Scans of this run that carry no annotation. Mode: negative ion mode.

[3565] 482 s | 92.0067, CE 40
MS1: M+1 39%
++++ [>60%]: 65.0139. + [<5%]: 51.2240	61.2473	76.1204	79.1821.

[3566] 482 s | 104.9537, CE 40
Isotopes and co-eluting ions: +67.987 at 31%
++++ [>60%]: 61.5221	61.9259	65.2410	68.7096	77.7631.

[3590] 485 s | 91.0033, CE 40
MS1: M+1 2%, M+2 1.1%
++++ [>60%]: 51.7117	52.7830	54.9152	65.8226.

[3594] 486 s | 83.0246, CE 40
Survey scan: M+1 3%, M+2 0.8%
++++ [>60%]: 83.0247. + [<5%]: 68.0010.

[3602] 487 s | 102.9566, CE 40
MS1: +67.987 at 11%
++++ [>60%]: 59.0132. ++ [5-25%]: 61.9880	74.9615. + [<5%]: 72.0613.

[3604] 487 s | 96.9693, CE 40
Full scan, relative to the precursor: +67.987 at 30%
++++ [>60%]: 78.9585. ++ [5-25%]: 96.9694.

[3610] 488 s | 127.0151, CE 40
++++ [>60%]: 82.9460	92.0821	127.0155. +++ [25-60%]: 69.9514	82.9895	92.0877	96.0067.

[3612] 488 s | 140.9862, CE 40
++++ [>60%]: 83.0247	92.0819	92.0864. +++ [25-60%]: 62.9951	98.0246.

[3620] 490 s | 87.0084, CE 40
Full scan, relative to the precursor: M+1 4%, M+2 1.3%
++++ [>60%]: 87.0084. ++ [5-25%]: 50.8738	61.6205	63.9975	77.9393.

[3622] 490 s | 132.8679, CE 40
++++ [>60%]: 132.8680. ++ [5-25%]: 96.9698. + [<5%]: 78.9589	79.0361	92.0861	108.1471.

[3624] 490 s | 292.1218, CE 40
++++ [>60%]: 79.9573	292.1222. +++ [25-60%]: 92.0857. ++ [5-25%]: 65.8850	151.1265.

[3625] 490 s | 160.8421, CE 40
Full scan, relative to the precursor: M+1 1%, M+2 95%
++++ [>60%]: 160.8425. ++ [5-25%]: 104.9861. + [<5%]: 52.8988	59.0133	73.0132	73.0289	92.0844	107.8990	132.9808.

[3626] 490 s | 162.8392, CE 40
++++ [>60%]: 75.0268. ++ [5-25%]: 162.8391. + [<5%]: 118.9932.

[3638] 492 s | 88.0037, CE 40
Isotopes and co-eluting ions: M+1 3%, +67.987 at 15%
++++ [>60%]: 60.9924	88.0038. ++ [5-25%]: 53.8081	65.5109	66.3797	70.3046	77.6114	80.4818.

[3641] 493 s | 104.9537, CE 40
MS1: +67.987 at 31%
++++ [>60%]: 56.9132	59.5917	96.6265	97.0271.

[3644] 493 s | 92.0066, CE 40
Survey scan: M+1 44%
++++ [>60%]: 65.0139. + [<5%]: 53.8767	78.9082.

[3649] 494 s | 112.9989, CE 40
++++ [>60%]: 68.9952. + [<5%]: 84.9904.

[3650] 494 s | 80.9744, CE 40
++++ [>60%]: 51.6499	54.9611	56.8421	60.1180.

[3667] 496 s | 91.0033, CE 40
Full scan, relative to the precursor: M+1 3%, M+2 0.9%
++++ [>60%]: 60.8242	69.0659.

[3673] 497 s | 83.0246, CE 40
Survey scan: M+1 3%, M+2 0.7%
++++ [>60%]: 83.0247. + [<5%]: 68.0011.

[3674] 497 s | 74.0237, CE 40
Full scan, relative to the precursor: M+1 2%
++++ [>60%]: 74.0243. ++ [5-25%]: 54.8788	55.3367.

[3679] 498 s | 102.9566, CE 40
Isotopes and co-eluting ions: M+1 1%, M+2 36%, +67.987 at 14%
++++ [>60%]: 59.0131. +++ [25-60%]: 74.9615. ++ [5-25%]: 61.9879	74.0242	75.0083	75.0218	91.8854.

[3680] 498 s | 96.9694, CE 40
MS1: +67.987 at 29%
++++ [>60%]: 78.9585. ++ [5-25%]: 96.9694.

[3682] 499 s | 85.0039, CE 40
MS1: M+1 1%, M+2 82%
++++ [>60%]: 85.0039. + [<5%]: 57.9927.

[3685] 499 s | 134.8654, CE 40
++++ [>60%]: 134.8657. + [<5%]: 65.9977	79.9568	91.0304	92.0853.

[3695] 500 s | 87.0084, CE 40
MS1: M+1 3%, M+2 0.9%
++++ [>60%]: 87.0084. ++ [5-25%]: 54.8453	59.0129. + [<5%]: 50.5038	76.6612.

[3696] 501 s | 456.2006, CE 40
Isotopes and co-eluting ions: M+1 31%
++++ [>60%]: 171.1024. +++ [25-60%]: 396.1820. ++ [5-25%]: 91.1162	92.0831	134.1352	146.9621	287.7266	442.2378.

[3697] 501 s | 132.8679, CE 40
++++ [>60%]: 132.8680. ++ [5-25%]: 96.9695. + [<5%]: 78.9585	92.0852.

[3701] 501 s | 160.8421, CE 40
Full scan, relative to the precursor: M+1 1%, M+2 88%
++++ [>60%]: 160.8422. ++ [5-25%]: 73.0289	85.0294	92.0845	104.9863. + [<5%]: 59.0217	66.0393	132.9811.

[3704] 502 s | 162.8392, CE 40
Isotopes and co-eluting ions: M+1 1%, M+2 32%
++++ [>60%]: 162.8392. +++ [25-60%]: 118.9929. ++ [5-25%]: 75.0268. + [<5%]: 86.9189	93.9656	94.9806.

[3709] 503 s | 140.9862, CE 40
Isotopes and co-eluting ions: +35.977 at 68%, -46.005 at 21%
++++ [>60%]: 82.9539	83.0248	92.0818	92.0866. +++ [25-60%]: 72.9724	72.9920.

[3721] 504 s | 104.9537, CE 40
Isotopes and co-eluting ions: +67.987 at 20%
++++ [>60%]: 64.8950	76.9583	87.9040.

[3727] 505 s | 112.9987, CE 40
++++ [>60%]: 68.9952. + [<5%]: 84.9905.

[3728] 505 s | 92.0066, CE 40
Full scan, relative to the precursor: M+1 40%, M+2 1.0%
++++ [>60%]: 65.0139. + [<5%]: 55.2496	55.2602	89.8129.

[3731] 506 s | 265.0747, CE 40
++++ [>60%]: 80.9648. +++ [25-60%]: 75.0271. ++ [5-25%]: 84.0455	92.0834	180.8725.

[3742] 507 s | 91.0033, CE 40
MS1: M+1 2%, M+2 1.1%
++++ [>60%]: 55.1730	62.0892	65.0137	75.6233.

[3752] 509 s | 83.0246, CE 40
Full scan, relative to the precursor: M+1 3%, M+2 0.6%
++++ [>60%]: 83.0246. + [<5%]: 66.9586	68.0011.

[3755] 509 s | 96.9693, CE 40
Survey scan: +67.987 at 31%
++++ [>60%]: 78.9585. ++ [5-25%]: 96.9691.

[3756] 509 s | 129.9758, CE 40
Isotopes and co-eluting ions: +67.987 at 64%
++++ [>60%]: 61.9877. ++ [5-25%]: 92.0862. + [<5%]: 84.9435.

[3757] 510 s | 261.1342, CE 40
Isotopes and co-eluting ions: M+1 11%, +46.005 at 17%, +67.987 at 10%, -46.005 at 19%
++++ [>60%]: 201.1135. +++ [25-60%]: 81.2154	115.1181.

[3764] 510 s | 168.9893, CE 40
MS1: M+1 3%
++++ [>60%]: 168.9893. ++ [5-25%]: 74.0481	124.8860.

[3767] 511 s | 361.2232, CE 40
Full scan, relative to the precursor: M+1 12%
++++ [>60%]: 197.9726	361.2223. +++ [25-60%]: 143.9617	169.9775	241.9618. ++ [5-25%]: 115.0354	201.1134	243.1246	266.7576	316.0360.

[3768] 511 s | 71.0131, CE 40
++++ [>60%]: 71.0133. +++ [25-60%]: 62.8780.

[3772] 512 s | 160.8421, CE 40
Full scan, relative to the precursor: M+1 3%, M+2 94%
++++ [>60%]: 160.8423. + [<5%]: 59.0130	71.0134	73.0289	83.0138	85.0295	104.9857	132.9817.

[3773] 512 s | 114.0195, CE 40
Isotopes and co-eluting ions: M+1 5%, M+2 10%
++++ [>60%]: 68.9952. + [<5%]: 69.9986	71.0132	84.9905	114.0196.

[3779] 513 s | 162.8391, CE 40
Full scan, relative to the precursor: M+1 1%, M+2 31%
++++ [>60%]: 162.8389. ++ [5-25%]: 92.0832	118.9932. + [<5%]: 75.0271	138.9118.

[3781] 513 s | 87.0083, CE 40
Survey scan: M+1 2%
++++ [>60%]: 87.0083. ++ [5-25%]: 58.8972	59.0133. + [<5%]: 77.1029.

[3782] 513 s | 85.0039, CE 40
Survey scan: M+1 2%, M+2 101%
++++ [>60%]: 85.0039. ++ [5-25%]: 57.9927. + [<5%]: 62.0395.

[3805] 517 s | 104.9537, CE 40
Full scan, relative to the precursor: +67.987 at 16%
++++ [>60%]: 51.1558	59.4773	70.1838	76.9585	86.5954	95.5696.

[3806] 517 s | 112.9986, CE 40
++++ [>60%]: 68.9952. + [<5%]: 84.9903	112.9988.

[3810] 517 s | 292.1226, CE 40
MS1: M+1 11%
++++ [>60%]: 57.6277	70.3728	92.9368	98.4689	120.0137	221.5910	240.4480.

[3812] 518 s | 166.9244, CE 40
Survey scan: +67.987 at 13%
++++ [>60%]: 138.9298. ++ [5-25%]: 73.0050	110.9345	166.9256.

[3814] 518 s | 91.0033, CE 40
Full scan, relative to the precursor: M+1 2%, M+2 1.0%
++++ [>60%]: 57.1543	65.0142	67.5302.

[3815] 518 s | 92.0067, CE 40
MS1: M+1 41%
++++ [>60%]: 65.0139. + [<5%]: 79.9653.

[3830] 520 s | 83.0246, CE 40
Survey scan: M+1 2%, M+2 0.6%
++++ [>60%]: 83.0247. + [<5%]: 56.0007	68.0010.

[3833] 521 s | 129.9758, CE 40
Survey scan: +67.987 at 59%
++++ [>60%]: 61.9878. + [<5%]: 65.0139	69.9268	71.0015	88.9395	92.0819.

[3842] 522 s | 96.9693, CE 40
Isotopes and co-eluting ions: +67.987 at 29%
++++ [>60%]: 78.9585. ++ [5-25%]: 96.9694.

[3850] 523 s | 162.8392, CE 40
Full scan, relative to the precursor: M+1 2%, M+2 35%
++++ [>60%]: 162.8390. +++ [25-60%]: 118.9928. ++ [5-25%]: 92.0837. + [<5%]: 57.9187	75.0268	77.0812.

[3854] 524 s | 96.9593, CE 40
++++ [>60%]: 78.9585. +++ [25-60%]: 96.9599.

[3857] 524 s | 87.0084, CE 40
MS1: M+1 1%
++++ [>60%]: 87.0085. ++ [5-25%]: 75.5052.

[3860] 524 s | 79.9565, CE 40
++++ [>60%]: 79.9573. ++ [5-25%]: 58.1856	70.2961	74.9951.

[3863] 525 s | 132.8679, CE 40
++++ [>60%]: 132.8680. ++ [5-25%]: 96.9698. + [<5%]: 65.5852	69.1989	72.4060	92.0828.

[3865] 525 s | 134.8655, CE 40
++++ [>60%]: 134.8657. + [<5%]: 74.2283	79.9570	84.5929	100.5177.

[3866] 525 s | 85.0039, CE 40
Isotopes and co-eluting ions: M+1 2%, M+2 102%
++++ [>60%]: 85.0039. + [<5%]: 53.0363	57.9928.

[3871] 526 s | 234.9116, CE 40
++++ [>60%]: 79.9569. ++ [5-25%]: 53.7396	138.9290	146.0903	215.3442.

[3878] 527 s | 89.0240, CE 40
++++ [>60%]: 60.9924	89.0241. ++ [5-25%]: 59.0132.

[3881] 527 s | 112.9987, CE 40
++++ [>60%]: 68.9952. + [<5%]: 84.9904.

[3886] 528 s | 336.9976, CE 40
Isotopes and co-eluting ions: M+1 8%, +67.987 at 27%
++++ [>60%]: 96.9599. +++ [25-60%]: 201.0229. ++ [5-25%]: 79.9568	92.0866	162.8820	174.1790	220.9638.

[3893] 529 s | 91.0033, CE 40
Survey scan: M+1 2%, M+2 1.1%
++++ [>60%]: 62.3642	65.0141	69.9337.

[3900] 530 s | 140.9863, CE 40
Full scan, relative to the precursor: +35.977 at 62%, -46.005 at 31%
++++ [>60%]: 73.3207	75.3995	78.3271	92.0838	134.7126.

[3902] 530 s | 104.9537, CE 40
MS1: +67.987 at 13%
++++ [>60%]: 54.3280	76.9589	78.4548	82.2959.

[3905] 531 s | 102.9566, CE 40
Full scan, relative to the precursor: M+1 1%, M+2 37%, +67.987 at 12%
++++ [>60%]: 59.0131. ++ [5-25%]: 74.9614	92.0825	92.0869	98.1253.

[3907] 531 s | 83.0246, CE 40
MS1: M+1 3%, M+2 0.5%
++++ [>60%]: 83.0247. + [<5%]: 68.0010.

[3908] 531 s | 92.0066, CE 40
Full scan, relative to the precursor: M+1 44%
++++ [>60%]: 65.0139. + [<5%]: 72.9928.

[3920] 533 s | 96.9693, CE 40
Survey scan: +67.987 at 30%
++++ [>60%]: 78.9585. ++ [5-25%]: 96.9691.

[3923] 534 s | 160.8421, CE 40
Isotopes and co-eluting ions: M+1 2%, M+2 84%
++++ [>60%]: 160.8422. ++ [5-25%]: 73.0290	104.9862	132.9812. + [<5%]: 59.0131	69.9333	71.0133	92.0698	92.0841.

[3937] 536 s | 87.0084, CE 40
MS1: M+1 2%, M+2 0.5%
++++ [>60%]: 87.0083. ++ [5-25%]: 52.3162	53.6389	71.5532	81.1733.

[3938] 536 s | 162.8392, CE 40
++++ [>60%]: 119.0503. ++ [5-25%]: 162.8390. + [<5%]: 93.0345	118.9931.

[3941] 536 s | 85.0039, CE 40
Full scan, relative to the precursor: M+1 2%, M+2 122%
++++ [>60%]: 85.0039. + [<5%]: 57.9927.

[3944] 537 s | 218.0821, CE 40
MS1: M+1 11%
++++ [>60%]: 82.9547	118.0676	118.9665. +++ [25-60%]: 79.9574	109.9393	146.9615.

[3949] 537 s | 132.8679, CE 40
++++ [>60%]: 132.8684. + [<5%]: 60.0213	63.9576	92.0843	96.9695.

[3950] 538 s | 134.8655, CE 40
++++ [>60%]: 134.8656. + [<5%]: 79.9571	96.9695.

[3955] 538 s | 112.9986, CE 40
++++ [>60%]: 68.9952. + [<5%]: 84.9905.

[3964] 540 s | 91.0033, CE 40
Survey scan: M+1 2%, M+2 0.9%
++++ [>60%]: 51.7406	65.0138	66.7103.

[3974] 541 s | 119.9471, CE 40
++++ [>60%]: 61.9877. + [<5%]: 52.9964	92.0831	108.0812.

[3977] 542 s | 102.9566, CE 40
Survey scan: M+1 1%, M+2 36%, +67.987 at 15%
++++ [>60%]: 59.0132. +++ [25-60%]: 74.9615. ++ [5-25%]: 61.9876	75.0081.

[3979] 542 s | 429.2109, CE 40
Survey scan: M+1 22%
++++ [>60%]: 92.0849. +++ [25-60%]: 201.1125	256.2747	361.2239	383.2079. ++ [5-25%]: 81.9622	116.0574	247.9458	296.9328.

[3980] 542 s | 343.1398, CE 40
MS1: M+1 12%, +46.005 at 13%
++++ [>60%]: 53.4072	53.4371	67.9336	75.8540	119.1600	312.7964.

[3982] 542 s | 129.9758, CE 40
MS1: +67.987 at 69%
++++ [>60%]: 61.9877. ++ [5-25%]: 92.0845.

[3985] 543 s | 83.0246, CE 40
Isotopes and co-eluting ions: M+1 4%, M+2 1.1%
++++ [>60%]: 83.0247. + [<5%]: 66.9585	68.0011.

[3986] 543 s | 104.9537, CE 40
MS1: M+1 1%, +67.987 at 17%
++++ [>60%]: 52.7853	65.6841	93.7878.

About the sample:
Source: Canis lupus familiaris
Instrument: Thermo Q Exactive Orbitrap
This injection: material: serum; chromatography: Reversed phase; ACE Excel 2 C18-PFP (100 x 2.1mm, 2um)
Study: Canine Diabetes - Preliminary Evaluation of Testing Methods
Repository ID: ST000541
